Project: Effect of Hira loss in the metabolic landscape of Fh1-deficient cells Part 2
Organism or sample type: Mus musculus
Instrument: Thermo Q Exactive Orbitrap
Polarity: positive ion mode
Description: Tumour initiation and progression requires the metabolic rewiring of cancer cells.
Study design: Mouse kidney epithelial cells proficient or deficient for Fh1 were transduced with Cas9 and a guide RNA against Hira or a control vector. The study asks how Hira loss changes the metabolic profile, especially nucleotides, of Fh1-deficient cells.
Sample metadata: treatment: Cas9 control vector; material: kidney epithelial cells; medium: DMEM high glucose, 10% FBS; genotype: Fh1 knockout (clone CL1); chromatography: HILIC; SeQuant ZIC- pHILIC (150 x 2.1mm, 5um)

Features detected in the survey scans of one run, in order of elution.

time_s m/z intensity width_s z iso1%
182 221.116 5.7e5 11 - -
182 258.074 5.3e5 11 - -
182 390.223 2.2e5 10 - -
182 175.108 1.9e5 14 - -
182 210.113 1.1e5 11 - -
183 257.113 1.2e5 12 - -
184 220.097 1.6e5 6 - -
184 305.124 1.2e5 10 - -
186 268.104 9.5e5 12 1 10
186 255.145 1.9e5 18 - -
187 251.077 3.1e5 10 - -
187 137.046 3.0e5 10 - -
187 162.112 1.6e5 13 - -
187 186.124 1.3e5 56 - -
188 405.200 2.5e5 48 - -
188 132.065 2.4e5 13 - -
188 129.066 1.2e5 9 - -
189 182.056 1.9e5 10 - -
191 207.113 1.2e6 14 - -
191 281.295 4.8e5 39 - -
191 112.051 3.9e5 12 - -
191 258.108 3.0e5 12 - -
191 212.064 2.0e5 6 - -
191 176.092 1.1e5 15 - -
192 138.066 2.2e5 44 - -
192 187.058 1.4e5 13 - -
192 164.092 1.2e5 17 - -
193 165.076 5.6e5 13 - -
193 98.984 5.5e5 14 - -
193 182.102 4.3e5 13 - -
193 409.175 2.4e5 9 1 23
193 205.119 1.7e5 18 - -
193 180.077 1.3e5 11 - -
193 103.039 1.1e5 8 - -
193 119.070 1.1e5 10 - -
194 171.076 7.1e5 15 1 8
194 146.081 5.3e5 15 - -
194 315.158 4.8e5 20 - -
194 246.144 2.0e5 18 - -
194 192.087 1.6e5 11 - -
194 197.128 1.5e5 15 - -
194 136.056 1.5e5 5 - -
194 212.127 1.4e5 15 - -
194 282.298 1.1e5 18 - -
196 137.059 3.3e5 11 - -
197 347.149 4.5e5 10 - -
197 215.139 3.2e5 11 - -
197 126.066 1.4e5 14 - -
197 174.132 1.3e5 19 - -
198 96.044 1.7e5 10 - -
198 276.126 1.4e5 13 - -
200 200.172 1.4e5 72 - -
200 424.186 1.1e5 20 - -
201 88.076 4.9e5 11 - -
201 254.994 1.3e5 43 - -
201 138.055 1.1e5 14 - -
202 218.139 1.0e6 13 1 9
203 241.154 7.3e5 134 - -
203 115.063 6.4e5 5 - -
205 114.061 4.2e5 8 - -
205 114.060 2.2e5 11 - -
205 114.099 2.0e5 11 - -
205 114.073 2.0e5 7 - -
205 440.067 1.5e5 10 - -
205 144.102 1.1e5 24 - -
205 217.082 1.1e5 9 - -
206 136.048 7.0e5 11 - -
206 352.198 2.9e5 13 - -
206 253.180 1.1e5 38 - -
207 115.063 8.6e5 7 - -
207 307.143 2.7e5 14 - -
207 229.155 2.4e5 15 - -
207 347.136 1.5e5 10 - -
207 86.071 1.4e5 9 - -
207 442.064 1.3e5 10 - -
207 155.093 1.3e5 6 - -
208 496.276 1.6e5 10 - -
210 132.102 1.0e6 9 - -
210 166.072 6.6e5 11 - -
210 88.076 4.8e5 11 - -
210 118.065 4.1e5 6 - -
210 158.117 3.3e5 12 - -
210 228.269 1.1e5 24 - -
210 189.073 1.1e5 10 - -
211 98.984 6.3e5 12 - -
211 114.055 2.7e5 14 - -
211 146.118 1.7e5 14 - -
211 300.289 1.4e5 18 - -
211 115.075 1.2e5 15 - -
211 550.708 1.1e5 20 - -
212 149.060 5.1e5 5 - -
212 137.046 3.2e5 10 - -
212 139.015 2.0e5 54 - -
212 413.123 1.1e5 5 - -
213 302.305 1.9e5 24 - -
213 91.054 1.8e5 4 - -
215 104.058 5.2e5 5 - -
215 446.168 5.0e5 26 - -
215 214.099 4.9e5 51 - -
215 212.087 4.7e5 12 - -
